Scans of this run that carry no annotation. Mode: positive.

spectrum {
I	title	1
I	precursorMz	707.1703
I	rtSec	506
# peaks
128.0466 1.7,
149.0272 1.7,
207.0130 2.7,
223.0414 1.6,
225.0419 1.9,
255.1957 4.7,
266.9907 2.5,
268.9808 1.9,
281.0386 1.8,
282.0392 2.2,
284.9955 2.1,
299.0492 2.5,
300.0461 1.6,
303.1459 3.2,
304.1442 2.1,
337.2415 4.0,
355.0553 2.8,
356.0605 1.9,
357.0553 4.0,
372.0889 2.3,
373.0892 2.2,
409.3028 1.5,
412.2745 3.4,
431.0787 1.8,
447.1154 2.0,
691.4963 1.9,
692.5638 12.3,
693.5651 2.3,
694.5747 1.8,
703.5255 5.3,
704.4613 2.3,
704.5319 2.2,
704.6282 2.7,
705.4692 2.3,
705.5186 4.7,
707.1707 100.0
}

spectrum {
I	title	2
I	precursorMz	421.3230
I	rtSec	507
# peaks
79.9926 3.2,
83.0176 2.8,
83.0532 4.2,
97.0718 5.1,
98.9547 2.7,
121.0726 3.1,
123.0158 6.7,
154.9866 11.7,
165.0704 7.3,
180.0522 2.7,
183.0220 10.4,
231.1672 3.0,
235.1560 3.0,
236.0930 3.3,
255.1080 2.7,
267.0573 3.0,
267.0984 3.0,
269.0901 2.7,
271.1001 3.7,
282.3049 3.1,
284.3138 3.7,
285.2471 2.7,
285.3207 2.7,
293.1315 3.9,
301.1751 2.8,
313.2346 3.0,
333.1562 3.0,
360.2901 2.7,
363.1634 3.7,
392.3257 4.3,
406.2335 3.7,
419.1909 7.5,
419.2657 3.6,
419.3512 3.2,
419.4016 3.3,
421.3223 100.0
}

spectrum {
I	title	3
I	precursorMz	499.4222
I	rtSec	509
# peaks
123.0171 5.4,
160.0537 100.0,
161.0585 8.2,
177.0819 9.5,
482.3983 4.8,
482.4520 7.6,
497.2253 6.3,
499.4231 43.4
}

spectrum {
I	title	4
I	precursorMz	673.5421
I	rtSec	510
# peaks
145.0770 4.6,
199.1288 4.8,
215.1610 4.8,
227.1264 7.4,
245.1393 9.2,
279.2172 8.2,
283.2514 11.1,
297.2323 9.5,
309.2455 25.9,
310.2498 7.8,
315.2420 4.9,
337.2423 15.9,
338.2471 6.2,
355.2543 100.0,
356.2574 28.9,
357.2678 17.0,
358.2712 4.6,
373.2654 70.5,
374.2690 14.8,
637.5200 19.1,
638.5214 8.1,
655.5316 17.0,
656.5369 8.5
}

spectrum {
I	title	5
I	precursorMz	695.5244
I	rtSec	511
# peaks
109.0738 0.7,
135.0909 0.7,
147.0899 0.5,
195.0937 0.5,
222.1286 0.6,
225.1429 1.0,
255.1977 0.8,
266.1625 0.6,
323.2555 0.9,
337.2231 4.7,
338.2301 1.3,
396.2544 0.6,
412.2798 0.7,
413.2832 0.7,
414.2934 1.8,
415.2941 1.0,
416.2985 0.6,
676.5702 1.0,
678.5746 1.3,
680.6055 1.2,
692.4529 0.6,
692.5016 1.0,
692.5450 1.6,
693.1130 0.6,
693.5123 4.0,
695.5242 100.0
}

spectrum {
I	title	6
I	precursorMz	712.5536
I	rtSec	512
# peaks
147.0938 6.1,
158.0587 4.2,
159.0930 5.6,
161.1098 4.1,
215.1600 6.9,
305.1613 6.2,
339.2587 16.8,
414.2934 100.0,
415.2967 31.4,
416.3013 6.6,
692.5659 6.3,
694.5506 7.6,
696.5842 4.2
}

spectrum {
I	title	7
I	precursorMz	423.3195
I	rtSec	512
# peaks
81.0378 29.1,
95.0555 11.3,
109.0736 11.4,
121.0748 5.9,
123.0904 5.0,
135.0923 5.7,
137.0710 4.3,
137.1089 11.6,
149.1094 6.3,
164.0608 4.7,
165.0692 100.0,
166.0728 7.5,
191.0866 6.8,
203.0878 7.4,
203.1607 7.3,
205.1048 16.5,
205.1774 4.8,
219.1195 5.7,
231.1219 10.3,
273.1691 4.3,
423.3172 15.2
}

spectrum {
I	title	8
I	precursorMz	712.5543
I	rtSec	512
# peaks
135.0905 4.3,
158.0575 4.1,
305.1598 4.5,
321.2461 6.3,
339.2562 13.4,
414.2931 100.0,
415.2977 24.8,
416.3073 6.8,
692.5635 5.9,
694.5499 9.4,
696.5923 5.6
}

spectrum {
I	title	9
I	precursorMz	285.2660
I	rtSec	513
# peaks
83.0526 7.6,
85.0707 10.3,
89.0293 4.2,
103.0445 5.7,
257.2331 100.0,
258.2347 15.5,
259.2404 4.2,
275.2475 11.9,
285.2659 41.7
}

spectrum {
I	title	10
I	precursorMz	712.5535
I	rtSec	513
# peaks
135.0930 4.2,
158.0595 4.0,
161.1109 6.1,
321.2459 5.4,
339.2598 11.6,
414.2936 100.0,
415.2964 27.9,
416.3028 5.8,
536.5042 5.6,
554.5129 8.2,
692.5610 4.6,
694.5502 5.7,
696.5889 5.8
}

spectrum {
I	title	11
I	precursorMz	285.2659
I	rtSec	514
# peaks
85.0700 8.4,
89.0293 6.9,
103.0469 4.2,
257.2329 100.0,
258.2363 20.7,
275.2440 10.3,
285.2659 45.5
}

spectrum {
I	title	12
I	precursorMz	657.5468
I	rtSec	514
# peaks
201.1458 5.5,
261.1700 6.0,
265.2368 7.5,
283.2502 31.2,
284.2570 7.7,
357.2694 100.0,
358.2735 35.1,
359.2756 4.3,
654.4725 13.1,
655.4886 10.6
}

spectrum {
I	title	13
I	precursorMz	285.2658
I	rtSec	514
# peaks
85.0703 6.1,
89.0295 4.3,
103.0474 5.3,
257.2334 100.0,
258.2366 20.6,
275.2449 10.6,
285.2653 32.3
}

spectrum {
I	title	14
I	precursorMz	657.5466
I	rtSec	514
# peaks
215.1606 4.3,
261.1701 7.3,
265.2391 4.3,
283.2506 29.1,
284.2511 4.6,
357.2696 100.0,
358.2738 28.5,
654.4769 5.1,
655.4886 8.1
}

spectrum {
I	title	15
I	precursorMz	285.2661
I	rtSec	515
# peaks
85.0701 6.3,
89.0291 6.1,
257.2332 100.0,
258.2359 14.5,
275.2467 12.2,
285.2662 38.1
}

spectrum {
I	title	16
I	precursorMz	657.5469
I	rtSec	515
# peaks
215.1609 5.7,
283.2514 26.1,
284.2549 6.1,
357.2701 100.0,
358.2738 27.1,
654.4796 7.6,
655.4819 7.7
}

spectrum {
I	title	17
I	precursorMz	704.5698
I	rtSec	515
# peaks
252.2538 17.1,
270.2647 21.3,
272.2433 7.1,
506.4884 4.9,
524.4999 71.7,
525.5040 32.7,
542.5127 100.0,
543.5169 38.4,
544.5169 7.3
}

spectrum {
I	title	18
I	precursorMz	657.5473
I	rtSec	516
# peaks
135.0923 4.9,
201.1452 6.9,
215.1627 4.5,
283.2505 15.3,
284.2506 5.0,
299.2446 4.6,
357.2696 100.0,
358.2732 25.1,
654.4747 15.0,
655.4819 16.5
}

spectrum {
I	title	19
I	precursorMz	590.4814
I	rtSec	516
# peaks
83.0540 5.0,
123.9818 15.7,
252.2561 10.0,
256.2514 6.0,
266.2709 5.0,
307.2511 4.5,
334.2291 67.7,
335.2328 14.1,
345.1699 4.3,
348.2482 17.6,
349.2484 5.3,
352.2439 100.0,
353.2479 23.3,
354.2407 7.4,
366.2605 32.4,
367.2625 11.9,
572.4664 25.9,
573.4750 13.1,
574.4937 4.0,
587.4324 8.6,
590.4810 65.9
}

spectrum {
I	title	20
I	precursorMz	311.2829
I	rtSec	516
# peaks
79.0219 13.1,
81.0380 33.7,
83.0536 41.8,
85.0706 32.3,
93.0396 21.6,
95.0553 36.2,
97.0365 22.3,
97.0720 36.5,
99.0904 19.8,
107.0572 31.2,
109.0722 15.1,
111.0519 15.8,
111.0885 20.5,
121.0746 35.7,
125.0698 22.7,
135.0924 37.0,
136.0953 9.4,
149.1084 32.3,
151.1266 7.6,
153.1039 11.8,
163.1278 13.1,
167.1210 7.9,
167.1592 7.8,
177.1420 13.3,
191.1595 13.8,
199.1547 8.1,
209.1721 8.7,
237.0941 12.8,
247.2276 66.6,
248.2273 17.0,
253.1199 9.9,
265.2369 100.0,
266.2391 39.5,
309.1171 8.7,
309.1571 8.1,
311.2846 92.8
}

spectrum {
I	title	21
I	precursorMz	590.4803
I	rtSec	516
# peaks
123.9804 14.6,
197.0644 4.4,
252.2547 8.1,
334.2319 55.7,
335.2367 13.6,
345.1740 4.2,
348.2492 22.1,
352.2422 100.0,
353.2448 11.9,
354.2350 5.6,
366.2613 29.7,
572.4629 13.5,
573.4879 15.1,
574.4839 6.4,
587.3884 4.8,
587.4465 13.0,
588.5004 6.0,
588.5461 4.6,
590.4816 69.8
}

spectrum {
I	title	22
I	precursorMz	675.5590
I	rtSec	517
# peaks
283.2502 12.2,
339.2576 6.0,
357.2692 100.0,
358.2720 27.9,
359.2827 4.1
}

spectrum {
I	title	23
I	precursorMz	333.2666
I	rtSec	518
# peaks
81.0028 3.4,
90.0227 3.2,
121.0479 2.9,
123.0130 3.0,
129.0415 2.9,
135.0525 3.4,
161.0770 2.0,
191.0903 3.9,
207.0479 2.3,
219.1137 3.9,
239.2210 6.5,
255.8588 3.4,
271.1523 2.8,
272.0761 3.7,
275.1123 3.7,
277.1660 2.2,
289.1157 2.2,
298.0992 2.9,
300.1503 3.9,
301.2804 2.6,
301.8048 1.4,
317.2366 2.9,
331.1257 2.9,
331.1637 3.2,
333.2678 100.0
}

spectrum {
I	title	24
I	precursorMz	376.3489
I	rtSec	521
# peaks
86.0676 0.5,
95.0567 0.6,
97.0338 0.6,
97.0710 0.7,
112.0475 1.8,
121.0740 0.6,
137.0349 0.6,
137.0714 0.5,
152.9773 0.5,
177.1418 0.7,
247.2403 0.7,
334.2724 0.5,
376.3495 100.0
}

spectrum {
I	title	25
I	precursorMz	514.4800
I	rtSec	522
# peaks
135.0933 4.6,
142.0020 100.0,
160.0523 5.4,
163.1224 4.7,
224.2207 19.5,
242.2349 10.8,
259.1598 5.6,
282.2665 4.4,
496.4189 5.2,
496.4667 45.9,
497.4700 20.7,
511.4588 5.1,
512.3814 6.6,
514.4760 37.7
}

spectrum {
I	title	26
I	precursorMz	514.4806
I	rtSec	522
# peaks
81.0382 6.5,
95.0547 6.2,
123.0922 4.3,
142.0029 76.3,
212.2208 9.9,
224.2202 37.4,
225.2242 10.6,
242.2322 33.3,
244.2115 4.1,
252.2512 5.5,
260.2450 4.3,
270.2649 5.7,
272.2431 8.9,
282.2710 5.9,
316.2612 4.2,
478.4583 6.7,
479.4603 4.3,
496.4211 9.6,
496.4676 100.0,
497.4698 38.0,
498.4767 9.6,
512.4185 4.9,
514.4813 74.1
}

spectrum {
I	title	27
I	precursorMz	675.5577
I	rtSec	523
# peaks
135.0925 5.0,
149.1082 4.4,
163.1273 4.8,
175.1285 4.4,
247.1515 6.1,
261.1699 6.4,
265.2381 4.6,
283.2506 25.8,
284.2511 6.6,
339.2578 10.7,
357.2695 100.0,
358.2720 26.6,
359.2778 4.3,
375.2815 9.9
}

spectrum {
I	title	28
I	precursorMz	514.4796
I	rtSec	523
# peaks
142.0022 38.0,
224.2208 25.0,
242.2323 28.4,
243.2337 5.1,
272.2445 9.9,
478.4568 8.6,
496.4694 100.0,
497.4728 31.0,
514.4796 70.0
}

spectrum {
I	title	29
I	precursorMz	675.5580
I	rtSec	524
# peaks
265.2393 4.1,
283.2503 22.3,
339.2586 7.4,
357.2701 100.0,
358.2731 27.7,
375.2825 7.3
}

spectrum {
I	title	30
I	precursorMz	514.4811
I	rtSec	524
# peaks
95.0556 4.4,
142.0027 22.9,
212.2218 7.5,
224.2207 27.7,
225.2223 5.7,
242.2324 39.3,
243.2331 9.3,
270.2653 4.1,
272.2453 9.8,
478.4564 10.0,
479.4579 6.2,
496.4693 100.0,
497.4716 28.5,
498.4798 5.0,
514.4790 67.1
}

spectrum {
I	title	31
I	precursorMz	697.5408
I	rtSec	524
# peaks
84.0502 1.4,
144.0524 1.3,
159.0953 1.0,
161.1093 1.3,
173.1107 1.3,
209.1133 1.5,
213.1459 1.0,
242.1825 0.8,
247.2266 0.9,
252.2554 1.0,
255.1943 2.2,
264.2541 2.7,
265.2567 1.7,
319.2306 1.2,
323.2425 5.2,
324.2483 1.2,
332.2215 1.1,
337.2368 1.2,
341.2742 0.8,
398.2705 1.3,
412.2719 2.7,
413.2819 1.4,
414.2968 2.8,
415.3009 1.7,
416.3029 1.8,
676.5768 2.4,
677.5732 1.0,
678.5906 1.5,
679.5583 1.0,
680.5936 1.2,
681.6449 1.3,
682.6028 0.9,
694.5394 4.0,
695.3904 0.9,
695.5303 2.7,
697.5411 100.0
}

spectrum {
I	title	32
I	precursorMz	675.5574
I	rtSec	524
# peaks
265.2389 4.3,
283.2503 26.0,
284.2536 5.0,
339.2598 9.4,
357.2699 100.0,
358.2740 26.0,
375.2816 7.8
}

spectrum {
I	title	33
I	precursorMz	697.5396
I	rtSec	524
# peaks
76.0071 0.6,
95.0558 0.7,
140.0821 0.6,
147.0926 0.8,
159.0921 1.1,
166.0759 0.8,
173.1156 0.6,
189.1426 0.6,
217.1391 0.7,
225.1451 0.8,
227.1669 0.6,
237.2063 0.7,
255.1928 0.6,
264.2516 1.2,
282.2678 0.7,
301.2380 0.5,
321.2276 0.7,
323.2429 3.5,
324.2470 1.4,
339.2394 1.5,
397.2613 1.4,
398.2670 0.6,
398.2891 0.5,
412.2799 1.1,
414.2937 2.3,
415.3013 1.9,
416.2947 0.6,
676.5660 2.5,
677.5659 0.9,
678.5803 2.9,
680.5929 1.7,
681.5944 1.1,
694.5320 2.6,
694.5825 2.4,
695.5412 2.4,
697.5405 100.0
}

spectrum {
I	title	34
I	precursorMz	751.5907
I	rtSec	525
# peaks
161.1104 4.0,
215.1614 4.2,
255.1953 5.6,
264.1209 6.9,
339.2622 5.4,
345.1585 8.7,
347.1741 8.7,
357.2691 100.0,
358.2730 23.2,
359.2828 8.9,
715.5715 6.4
}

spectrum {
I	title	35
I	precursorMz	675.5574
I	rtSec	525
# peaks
265.2382 4.1,
283.2509 23.0,
284.2533 4.3,
339.2587 10.0,
357.2699 100.0,
358.2736 25.8,
375.2804 7.8
}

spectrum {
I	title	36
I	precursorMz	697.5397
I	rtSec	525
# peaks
108.0585 0.8,
119.0567 0.8,
121.0748 1.3,
133.0764 0.8,
147.0956 0.7,
175.1287 0.7,
199.1279 0.6,
215.1622 0.5,
227.1297 0.6,
263.1689 0.5,
279.2060 0.5,
321.2339 1.0,
322.2480 0.8,
323.2451 4.7,
324.2478 0.6,
339.2495 0.9,
397.2596 0.9,
412.2782 1.1,
413.2798 1.0,
414.2927 3.2,
415.2985 1.4,
416.3047 0.6,
676.5662 2.5,
677.5630 1.1,
678.5823 2.2,
679.5660 0.5,
679.5960 0.5,
680.5873 0.7,
694.5572 1.7,
695.5259 2.3,
697.5394 100.0
}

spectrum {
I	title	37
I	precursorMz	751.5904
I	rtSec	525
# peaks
264.1176 4.6,
339.2602 6.0,
345.1581 6.9,
347.1725 11.5,
357.2701 100.0,
358.2724 30.6,
359.2858 10.1,
715.5692 5.9,
733.5814 5.0,
751.5812 5.6
}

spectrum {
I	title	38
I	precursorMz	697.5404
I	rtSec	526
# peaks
135.0931 0.6,
137.0303 0.7,
147.0947 0.6,
150.1093 0.6,
162.1134 0.7,
173.1084 0.5,
199.1283 0.6,
255.1948 1.0,
321.2243 1.0,
323.2442 4.4,
337.2389 0.6,
339.2493 1.0,
347.2474 0.5,
397.2628 0.6,
412.2831 2.2,
413.2830 0.5,
414.2934 4.0,
415.2977 1.7,
416.3026 1.3,
635.5182 0.5,
654.4672 0.6,
676.5676 1.1,
677.5708 2.3,
678.5701 1.3,
679.5841 1.6,
680.6032 1.2,
681.6002 0.6,
694.5598 2.5,
695.5274 6.0,
697.5392 100.0
}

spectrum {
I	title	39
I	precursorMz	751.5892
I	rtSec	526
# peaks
161.1103 4.8,
215.1607 4.7,
255.1965 6.6,
339.2561 6.6,
345.1618 5.5,
347.1742 15.1,
357.2699 100.0,
358.2751 25.6,
359.2835 14.8,
360.2896 4.2,
694.5795 4.3,
715.5725 8.6,
716.5740 4.2
}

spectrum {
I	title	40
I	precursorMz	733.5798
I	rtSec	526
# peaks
135.0903 5.8,
147.0943 4.0,
149.1094 6.2,
161.1093 5.5,
163.1249 6.8,
175.1251 5.2,
181.1017 5.5,
195.1210 4.8,
221.1386 4.2,
247.1519 5.2,
249.1674 5.2,
263.1866 5.0,
339.2580 11.2,
341.2745 4.5,
357.2695 100.0,
358.2739 33.1,
359.2845 36.5,
360.2875 7.3,
375.2813 7.2,
552.5318 4.3,
570.5456 11.5,
571.5463 4.8,
715.5657 16.5,
716.5726 12.6
}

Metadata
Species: Homo sapiens
Acquired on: maXis
Treatment: storage in 100% ethanol
Material: feces on swab
Project: 20200205 FecalKit LCMS Evaluation
